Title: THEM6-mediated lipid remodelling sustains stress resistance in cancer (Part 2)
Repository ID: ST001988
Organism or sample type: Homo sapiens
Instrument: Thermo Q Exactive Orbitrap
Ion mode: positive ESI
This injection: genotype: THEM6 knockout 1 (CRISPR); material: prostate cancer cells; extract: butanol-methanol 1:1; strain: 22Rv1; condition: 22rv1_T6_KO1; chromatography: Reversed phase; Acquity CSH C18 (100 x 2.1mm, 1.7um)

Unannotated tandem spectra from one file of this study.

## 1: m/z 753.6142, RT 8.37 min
strong (>30%): 184.0736

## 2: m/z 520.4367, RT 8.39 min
strong (>30%): 177.0549 184.0739
medium (5-30%): 57.0703 233.1175

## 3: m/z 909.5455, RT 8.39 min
strong (>30%): 286.9904 909.5444
medium (5-30%): 837.0802
weak (<5%): 81.9410 152.9631 483.7047

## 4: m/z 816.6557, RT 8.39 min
strong (>30%): 88.1122
medium (5-30%): 718.4737

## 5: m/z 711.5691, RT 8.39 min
strong (>30%): 570.5472
weak (<5%): 567.3418 652.8219 670.3854

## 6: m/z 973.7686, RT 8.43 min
strong (>30%): 973.7695
medium (5-30%): 240.9060 289.0046 310.1466 389.7299 404.7358 532.0454 592.4771 717.5186

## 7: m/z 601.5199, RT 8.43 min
strong (>30%): 89.0598 133.0861 601.5159
medium (5-30%): 95.0857 108.0080 128.1574 268.7270 378.1720 545.2150 581.4668

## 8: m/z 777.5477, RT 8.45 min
strong (>30%): 777.5493
medium (5-30%): 184.0736 495.2901 523.3262 592.5364

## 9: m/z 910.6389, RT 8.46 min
strong (>30%): 605.5507
medium (5-30%): 286.9901 633.5735

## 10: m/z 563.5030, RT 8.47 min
strong (>30%): 95.0855 237.1118 563.5021
medium (5-30%): 123.9134 384.6947 430.5065

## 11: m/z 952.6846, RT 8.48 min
strong (>30%): 88.1122
medium (5-30%): 70.7763 91.2126 170.4572 212.1644 560.9738

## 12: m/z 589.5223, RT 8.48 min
strong (>30%): 589.5224
medium (5-30%): 81.0700 83.0859 95.0853 124.8662

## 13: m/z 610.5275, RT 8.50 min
strong (>30%): 91.8833 124.0586 355.0681 444.0685 469.3418 512.4441

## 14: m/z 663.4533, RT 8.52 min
strong (>30%): 495.2666 551.3347 607.3864
medium (5-30%): 88.8764 104.1268 496.5478 544.0420 624.1583 631.0044

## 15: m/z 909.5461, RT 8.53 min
strong (>30%): 286.9908 909.5461
medium (5-30%): 139.9243 549.4048 632.5644

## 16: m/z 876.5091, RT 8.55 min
strong (>30%): 146.9819 573.4851 697.4736 756.5546
medium (5-30%): 91.9286 284.2056 542.5097 551.5073

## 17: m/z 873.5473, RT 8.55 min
strong (>30%): 570.5217 694.5121 753.5861
medium (5-30%): 86.0968 195.8645 210.8566 278.7022 593.6777

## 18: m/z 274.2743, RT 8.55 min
strong (>30%): 274.2743
weak (<5%): 175.0510 180.6736

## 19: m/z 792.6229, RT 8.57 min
strong (>30%): 184.0736
medium (5-30%): 734.5687

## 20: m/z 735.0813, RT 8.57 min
strong (>30%): 184.0735

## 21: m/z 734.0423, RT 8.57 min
strong (>30%): 184.0735

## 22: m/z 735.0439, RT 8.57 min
strong (>30%): 184.0734
weak (<5%): 185.0768

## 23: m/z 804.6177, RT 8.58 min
strong (>30%): 184.0735

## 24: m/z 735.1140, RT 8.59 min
strong (>30%): 184.0735
medium (5-30%): 185.0770

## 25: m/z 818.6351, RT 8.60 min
strong (>30%): 184.0735
medium (5-30%): 760.5819

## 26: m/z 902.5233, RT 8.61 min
strong (>30%): 599.4966 723.4929 782.5664
medium (5-30%): 86.0969 89.0922 146.9821 168.8766 178.0560 486.3496

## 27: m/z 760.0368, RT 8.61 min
strong (>30%): 184.0734

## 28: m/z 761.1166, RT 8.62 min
strong (>30%): 184.0735
weak (<5%): 185.0770

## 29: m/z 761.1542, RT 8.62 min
strong (>30%): 184.0734
medium (5-30%): 185.0768

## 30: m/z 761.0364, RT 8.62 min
strong (>30%): 184.0733
weak (<5%): 185.0768

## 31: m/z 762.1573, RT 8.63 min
strong (>30%): 184.0735
medium (5-30%): 185.0770

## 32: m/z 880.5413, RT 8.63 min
strong (>30%): 146.9819 599.5016 723.4882 782.5672
medium (5-30%): 61.8987 82.0311 86.0963 137.9223 168.0381 768.5967

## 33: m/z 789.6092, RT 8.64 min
strong (>30%): 605.5511
medium (5-30%): 184.0734
weak (<5%): 95.0857 265.2531

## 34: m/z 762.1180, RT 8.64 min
strong (>30%): 184.0734
medium (5-30%): 185.0770

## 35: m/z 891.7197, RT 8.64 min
strong (>30%): 184.0735 631.5673
medium (5-30%): 95.0857 632.5662 760.5858

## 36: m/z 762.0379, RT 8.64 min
strong (>30%): 184.0733
medium (5-30%): 185.0767

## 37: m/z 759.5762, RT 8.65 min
strong (>30%): 184.0734

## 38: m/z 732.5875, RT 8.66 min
strong (>30%): 184.0734
medium (5-30%): 185.0770

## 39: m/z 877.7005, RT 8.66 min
strong (>30%): 184.0735
medium (5-30%): 88.1119 760.5798

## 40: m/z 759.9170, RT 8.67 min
strong (>30%): 184.0735

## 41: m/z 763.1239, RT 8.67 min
strong (>30%): 184.0735
medium (5-30%): 185.0770 186.0779

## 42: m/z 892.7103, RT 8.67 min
strong (>30%): 184.0736 632.5706
medium (5-30%): 185.0771 631.5644 761.5816
weak (<5%): 184.8281

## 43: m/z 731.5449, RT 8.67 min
strong (>30%): 184.0736

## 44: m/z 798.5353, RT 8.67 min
strong (>30%): 184.0736
medium (5-30%): 86.0966 162.9559

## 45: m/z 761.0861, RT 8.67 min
strong (>30%): 184.0735

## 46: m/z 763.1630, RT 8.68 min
strong (>30%): 184.0736
medium (5-30%): 185.0771 186.0779

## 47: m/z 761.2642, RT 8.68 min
strong (>30%): 184.0735
medium (5-30%): 185.0770

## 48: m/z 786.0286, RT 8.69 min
strong (>30%): 184.0735

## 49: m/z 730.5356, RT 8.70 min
strong (>30%): 184.0738 589.5190
weak (<5%): 706.8700

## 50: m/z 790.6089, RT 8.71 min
strong (>30%): 605.5512
medium (5-30%): 95.0856 184.0735 265.2528
weak (<5%): 83.0856 97.1013 109.1013

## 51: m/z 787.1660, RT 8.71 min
strong (>30%): 184.0735
medium (5-30%): 185.0770

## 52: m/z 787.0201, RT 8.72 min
strong (>30%): 184.0734

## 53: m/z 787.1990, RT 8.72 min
strong (>30%): 184.0734
medium (5-30%): 185.0769

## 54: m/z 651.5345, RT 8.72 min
strong (>30%): 651.5307
medium (5-30%): 57.0704 67.0543 81.0700 271.2084 317.2610 430.4321 582.1172

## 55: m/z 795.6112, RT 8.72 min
strong (>30%): 184.0738 654.5491
medium (5-30%): 185.0770 415.1973 606.5594 653.5379
weak (<5%): 67.0543 91.0538 120.0078 132.9474

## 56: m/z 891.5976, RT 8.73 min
strong (>30%): 184.0736 631.5670
medium (5-30%): 760.5872
weak (<5%): 109.1012 739.4210

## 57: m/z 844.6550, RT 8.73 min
strong (>30%): 184.0736
medium (5-30%): 786.6045

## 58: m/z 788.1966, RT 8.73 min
strong (>30%): 184.0736
medium (5-30%): 185.0771

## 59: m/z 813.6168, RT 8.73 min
strong (>30%): 184.0736 185.0773
medium (5-30%): 186.0781 207.9983

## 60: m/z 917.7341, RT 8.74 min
strong (>30%): 184.0733
medium (5-30%): 657.5818 786.5982
weak (<5%): 319.8289

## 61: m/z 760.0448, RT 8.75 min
strong (>30%): 184.0736

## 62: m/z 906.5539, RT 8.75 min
strong (>30%): 146.9821 625.5150 749.5085 808.5863
medium (5-30%): 74.0903 86.0966 184.0744 231.8334 498.2084 522.7838

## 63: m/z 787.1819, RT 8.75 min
strong (>30%): 184.0736
weak (<5%): 185.0771

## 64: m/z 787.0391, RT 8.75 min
strong (>30%): 184.0735
weak (<5%): 185.0770

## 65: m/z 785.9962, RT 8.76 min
strong (>30%): 184.0735

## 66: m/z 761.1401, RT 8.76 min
strong (>30%): 184.0736
weak (<5%): 185.0771

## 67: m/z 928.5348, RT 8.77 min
strong (>30%): 146.9821 625.5168 749.5070 808.5808
medium (5-30%): 197.9325 294.9398 545.5071 673.5096 731.2380 824.2510

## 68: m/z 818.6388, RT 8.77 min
strong (>30%): 184.0737
medium (5-30%): 633.5690 677.5458 760.5850

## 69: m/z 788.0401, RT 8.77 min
strong (>30%): 184.0736
medium (5-30%): 185.0771

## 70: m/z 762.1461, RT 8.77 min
strong (>30%): 184.0735
medium (5-30%): 185.0770

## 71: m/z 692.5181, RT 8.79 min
strong (>30%): 551.5038 577.5192
medium (5-30%): 184.0738
weak (<5%): 71.0857 85.1014 109.1014

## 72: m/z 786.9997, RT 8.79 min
strong (>30%): 184.0735

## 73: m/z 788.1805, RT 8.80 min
strong (>30%): 184.0735
medium (5-30%): 185.0770

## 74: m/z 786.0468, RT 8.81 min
strong (>30%): 184.0736

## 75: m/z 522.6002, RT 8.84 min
strong (>30%): 522.5983
weak (<5%): 59.0279 224.1199 245.1627 265.2725 462.2204 484.4993

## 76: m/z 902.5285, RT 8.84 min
strong (>30%): 599.5018 782.5692
medium (5-30%): 69.8822 75.0014 78.8704 146.9828 283.0180 723.4946 839.4069

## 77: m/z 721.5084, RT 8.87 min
strong (>30%): 59.0608 184.0736
medium (5-30%): 185.0774 578.5220 579.5267 580.5292

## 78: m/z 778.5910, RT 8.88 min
strong (>30%): 116.1436
medium (5-30%): 593.5519

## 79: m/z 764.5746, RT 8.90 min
strong (>30%): 102.1279 184.0736
medium (5-30%): 185.0764 186.0781

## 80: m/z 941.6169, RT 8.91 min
strong (>30%): 941.6192
medium (5-30%): 107.0278 135.9881 182.1730 216.9308 272.0422 325.6814 545.2967 881.0166

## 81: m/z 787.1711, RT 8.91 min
strong (>30%): 184.0735
medium (5-30%): 185.0770

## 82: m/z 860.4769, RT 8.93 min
strong (>30%): 762.5003
medium (5-30%): 182.0421 356.3573 393.9345 487.0389 542.0511 756.6397 770.6918

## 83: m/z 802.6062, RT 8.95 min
strong (>30%): 59.0608 603.5353
medium (5-30%): 404.4937 447.1089 521.3754

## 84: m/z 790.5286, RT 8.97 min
strong (>30%): 164.0086 184.0737 185.0772 605.5517 649.5182
medium (5-30%): 120.9659 186.0780 627.5404 747.4924 790.5209

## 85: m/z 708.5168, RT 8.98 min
strong (>30%): 495.2687 551.3285 607.3885 663.4527
medium (5-30%): 52.9928 176.0407 323.3940 522.9256 554.4841

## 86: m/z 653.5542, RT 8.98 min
strong (>30%): 653.5474
medium (5-30%): 72.9174 98.9108 115.9229 126.8531 192.8054 263.1348 314.1361 405.2086 448.0081

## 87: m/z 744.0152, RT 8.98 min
strong (>30%): 603.5355
medium (5-30%): 265.2528
weak (<5%): 95.0857

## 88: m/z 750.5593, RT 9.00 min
strong (>30%): 88.1122
medium (5-30%): 184.0735 185.0773

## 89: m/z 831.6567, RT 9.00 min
strong (>30%): 603.5350
medium (5-30%): 88.1122 184.0736
weak (<5%): 167.8053 276.2721 336.2608 463.2415

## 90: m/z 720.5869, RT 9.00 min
strong (>30%): 184.0736
medium (5-30%): 185.0772 186.0783 579.5265

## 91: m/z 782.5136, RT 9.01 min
strong (>30%): 179.9822 184.0739 641.5565
medium (5-30%): 118.1230 146.9823 224.1953 250.9048 256.8543 599.4936 782.5128

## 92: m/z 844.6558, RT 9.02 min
strong (>30%): 184.0731
medium (5-30%): 76.6780 92.2960 94.8034 118.2466 137.2311 143.6215 241.4058 294.3692 627.0710

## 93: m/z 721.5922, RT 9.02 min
strong (>30%): 59.0608 184.0735
medium (5-30%): 185.0771 186.0778
weak (<5%): 721.5952

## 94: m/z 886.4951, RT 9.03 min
strong (>30%): 788.5173
medium (5-30%): 788.3790

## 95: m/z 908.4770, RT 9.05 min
strong (>30%): 788.5187

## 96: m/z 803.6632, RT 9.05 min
strong (>30%): 184.0735
medium (5-30%): 88.1124 604.5404

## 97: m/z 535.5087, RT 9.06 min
strong (>30%): 57.0703 71.0858 85.1012 99.0807 193.1437 279.2867 459.2093 517.2481
medium (5-30%): 121.1007 485.3421

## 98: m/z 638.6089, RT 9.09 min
strong (>30%): 283.2622 311.2947 638.6111
medium (5-30%): 58.0412 102.1280 117.9843 121.9389 226.1777 263.2734 536.9449

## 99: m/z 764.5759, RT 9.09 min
strong (>30%): 102.1280
medium (5-30%): 184.0741

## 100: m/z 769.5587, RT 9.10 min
strong (>30%): 184.0733 628.5374
medium (5-30%): 134.1709 188.2080 203.1805 341.3050 342.3083 438.2044 515.5757 605.7990

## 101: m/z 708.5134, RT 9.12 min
strong (>30%): 495.2652 551.3267 607.3907 663.4545
medium (5-30%): 108.0240 130.9977 247.2074 425.2857 525.0167 528.0724

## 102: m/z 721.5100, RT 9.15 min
strong (>30%): 184.0735
medium (5-30%): 185.0770

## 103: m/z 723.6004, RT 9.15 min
strong (>30%): 184.0736 185.0772
medium (5-30%): 59.0609 186.0782
weak (<5%): 723.5961

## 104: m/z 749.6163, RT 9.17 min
strong (>30%): 184.0736 185.0771
medium (5-30%): 88.1123 186.0782

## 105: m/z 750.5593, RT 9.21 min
strong (>30%): 88.1122
medium (5-30%): 184.0735 185.0771 186.0779

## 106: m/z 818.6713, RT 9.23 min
strong (>30%): 88.1123

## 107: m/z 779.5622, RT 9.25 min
strong (>30%): 779.5659
medium (5-30%): 116.1434 497.3107
weak (<5%): 184.0744 387.7028 445.0166 523.3250 579.8267

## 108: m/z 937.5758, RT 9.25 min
strong (>30%): 286.9906 937.5840
medium (5-30%): 66.9706 94.0870 510.3748 830.1851

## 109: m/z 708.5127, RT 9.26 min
strong (>30%): 551.3324 607.3875 663.4502
medium (5-30%): 87.9700 100.0238 134.1417 395.8375 495.2666 561.2543 685.9875

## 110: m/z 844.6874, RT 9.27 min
strong (>30%): 88.1121
medium (5-30%): 64.7716 82.2280 88.2461 635.7923

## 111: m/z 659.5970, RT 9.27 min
strong (>30%): 659.6025
medium (5-30%): 83.0856 105.8720 106.0653 109.1009 383.2167 532.2515 543.9471 545.1546 575.2851

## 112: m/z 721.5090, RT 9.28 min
strong (>30%): 184.0736
medium (5-30%): 59.0608 185.0770

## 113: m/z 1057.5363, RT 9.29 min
strong (>30%): 286.9909 937.5728
medium (5-30%): 161.0400 200.9337 603.6805

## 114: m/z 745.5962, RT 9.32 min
strong (>30%): 184.0735
medium (5-30%): 604.5383

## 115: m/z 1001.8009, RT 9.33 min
strong (>30%): 1001.8017
weak (<5%): 83.1502 83.7662 102.1401 115.6747 232.3891 380.2947

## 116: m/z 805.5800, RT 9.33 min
strong (>30%): 805.5809
medium (5-30%): 184.0733 416.4438 523.3191 613.3151
weak (<5%): 249.0296 569.3369

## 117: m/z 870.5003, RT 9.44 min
strong (>30%): 772.5244
medium (5-30%): 772.3956

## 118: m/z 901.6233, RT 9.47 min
strong (>30%): 901.6242
medium (5-30%): 739.5717
weak (<5%): 170.8805 513.3830
